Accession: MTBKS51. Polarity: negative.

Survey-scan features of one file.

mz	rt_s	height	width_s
162.840	532	4.3e1	24
199.808	532	2.3e1	8
405.266	532	1.1e1	6
163.857	532	1.0e1	6
137.009	533	3.5e1	41
176.842	533	1.0e1	3
199.804	533	2.0e1	11
136.895	533	1.1e1	4
127.871	534	2.7e1	9
161.869	534	1.7e1	3
134.984	534	9.1e0	4
128.927	534	7.1e0	4
177.844	535	1.1e1	3
195.811	535	3.8e1	13
103.918	535	1.4e1	9
135.913	535	6.1e0	5
170.832	536	3.9e1	6
405.274	536	1.7e1	3
146.937	537	1.7e1	5
134.994	537	1.0e1	5
201.804	537	6.1e0	4
520.056	538	2.7e1	5
101.935	538	9.1e0	7
118.995	538	8.1e0	2
159.872	539	1.7e1	9
117.931	539	1.7e1	5
183.017	539	9.1e0	9
161.865	539	2.0e1	3
112.985	539	8.1e0	4
125.874	540	3.3e1	5
265.148	540	6.1e0	4
647.333	541	1.2e1	4
174.830	541	2.3e1	8
521.065	541	9.8e0	4
510.021	542	1.5e1	4
114.930	542	6.1e0	5
183.011	542	1.0e1	8
138.874	543	1.0e1	4
368.977	543	1.0e1	8
162.982	543	9.1e0	3
